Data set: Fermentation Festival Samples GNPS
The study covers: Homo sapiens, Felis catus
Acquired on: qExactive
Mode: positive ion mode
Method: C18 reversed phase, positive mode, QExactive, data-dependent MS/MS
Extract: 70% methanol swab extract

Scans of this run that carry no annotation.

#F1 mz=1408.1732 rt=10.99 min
# m/z|интенсивность
194.0753|5
371.7958|5
411.3456|35
412.3493|9
433.3281|21
434.3285|7
437.3632|34
438.3659|7
459.3436|37
460.3470|11
577.5162|12
578.5208|9
599.5005|19
600.5071|11
603.5319|9
689.5662|20
690.5753|19
715.5839|100
716.5867|85
741.6011|46
742.5974|50
843.6500|5

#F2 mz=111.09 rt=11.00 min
# m/z|интенсивность
110.0714|5
111.0554|1
111.0679|2
111.0919|100

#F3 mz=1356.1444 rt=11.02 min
# m/z|интенсивность
239.2364|5
411.3460|35
433.3283|26
551.5022|23
573.4843|15
689.5679|100

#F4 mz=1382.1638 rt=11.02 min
# m/z|интенсивность
109.1013|6
239.2373|6
411.3461|40
433.3276|34
437.3611|18
459.3442|17
551.5027|16
573.4851|11
577.5168|19
599.5007|16
689.5679|56
715.5836|100

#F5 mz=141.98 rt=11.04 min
# m/z|интенсивность
100.0508|100
100.0871|15
100.9569|14
113.9638|20
118.9674|100
125.1073|11

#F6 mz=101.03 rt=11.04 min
# m/z|интенсивность
101.0349|56
101.0713|100
101.0792|19
101.1077|23

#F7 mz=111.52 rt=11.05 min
# m/z|интенсивность
110.0715|4
111.0561|1
111.0679|2
111.0919|100

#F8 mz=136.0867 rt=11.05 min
# m/z|интенсивность
107.0605|1
109.0762|30
119.0603|7
121.0883|1
136.0867|100

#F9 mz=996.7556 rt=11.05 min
# m/z|интенсивность
147.1197|47
197.0109|20
209.0474|30
213.0066|23
214.9847|22
229.0012|100
240.9834|17
247.0119|20
254.9625|21
254.9988|21
267.0893|23
281.1052|37
293.1410|37
297.0992|16
325.0763|52
339.0929|30
379.2513|17
409.1703|32
423.1849|15
433.2972|45
493.2658|17
601.4851|79

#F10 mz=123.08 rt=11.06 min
# m/z|интенсивность
123.0443|4
123.0793|100
123.0917|81
123.1168|4

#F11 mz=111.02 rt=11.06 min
# m/z|интенсивность
106.0152|100

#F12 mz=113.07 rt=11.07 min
# m/z|интенсивность
113.0599|18
113.0712|73
113.0839|19
113.0904|94
113.1075|100

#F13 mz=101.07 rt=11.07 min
# m/z|интенсивность
101.0349|60
101.0713|100
101.0792|18
101.1077|27

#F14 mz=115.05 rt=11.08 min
# m/z|интенсивность
115.0503|34
115.0755|14
115.0869|15
115.0947|100
115.1230|11

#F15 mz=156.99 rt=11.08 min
# m/z|интенсивность
115.9642|100
133.9744|15
139.1118|4

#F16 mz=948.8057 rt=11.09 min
# m/z|интенсивность
197.0110|16
213.0062|26
214.9856|29
229.0011|100
232.9960|11
240.9832|13
247.0115|24
254.9619|19
254.9987|19
256.9788|10
267.0895|15
268.9779|13
270.9933|10
281.1053|22
283.0841|9
297.1004|11
325.0764|20
339.0924|9
435.2774|12
493.2627|10
601.4843|66
769.6718|74

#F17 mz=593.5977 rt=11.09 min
# m/z|интенсивность
309.3257|23
310.3098|100
327.3364|11

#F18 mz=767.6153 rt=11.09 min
# m/z|интенсивность
100.1123|25
155.1427|6
159.1158|5
467.4094|40
480.3299|7
489.3916|38
511.3744|7
533.3826|6
767.6183|100

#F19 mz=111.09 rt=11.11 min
# m/z|интенсивность
110.0716|5
111.0562|1
111.0676|2
111.0919|100

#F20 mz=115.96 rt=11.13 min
# m/z|интенсивность
115.8878|4
115.9642|19
116.0167|3
116.0709|5
116.1068|32
116.1435|100

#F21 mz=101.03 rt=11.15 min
# m/z|интенсивность
101.0350|67
101.0612|13
101.0714|100
101.0793|18
101.1076|25

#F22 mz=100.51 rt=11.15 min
# m/z|интенсивность
100.0399|3
100.0509|12
100.0760|100
100.1122|5
100.8986|1
100.9570|1

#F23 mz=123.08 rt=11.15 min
# m/z|интенсивность
106.0661|2
123.0794|100

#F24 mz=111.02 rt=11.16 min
# m/z|интенсивность
110.0716|5
111.0443|1
111.0678|3
111.0919|100

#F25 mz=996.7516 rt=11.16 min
# m/z|интенсивность
147.1200|52
197.0118|15
209.0477|34
213.0058|31
214.9857|20
229.0009|100
240.9833|20
254.9626|21
254.9995|27
267.0895|22
268.9784|22
281.1049|47
283.0844|19
293.1417|40
297.1005|17
325.0765|55
339.0930|35
379.2495|17
409.1714|39
433.2991|56
493.2623|18
601.4862|74

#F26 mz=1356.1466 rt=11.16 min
# m/z|интенсивность
109.1014|4
239.2363|6
383.3145|30
384.3196|15
405.2981|22
406.3000|10
411.3475|16
412.3495|8
433.3255|14
434.3325|7
579.5346|25
580.5366|27
601.5123|12
602.5189|14
689.5687|89
690.5720|100

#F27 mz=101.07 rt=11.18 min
# m/z|интенсивность
101.0349|68
101.0713|100
101.0793|20
101.1077|25

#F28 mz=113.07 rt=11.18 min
# m/z|интенсивность
102.9543|4
111.0929|3
113.0712|100

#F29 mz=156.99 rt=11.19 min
# m/z|интенсивность
115.9642|100
133.9748|20
139.1114|3

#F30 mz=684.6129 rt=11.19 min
# m/z|интенсивность
109.1014|27
111.1171|10
123.1169|18
125.1326|3
137.1324|8
151.1480|4
239.2365|20
267.2679|9
383.3149|100
411.3462|72
579.5339|44
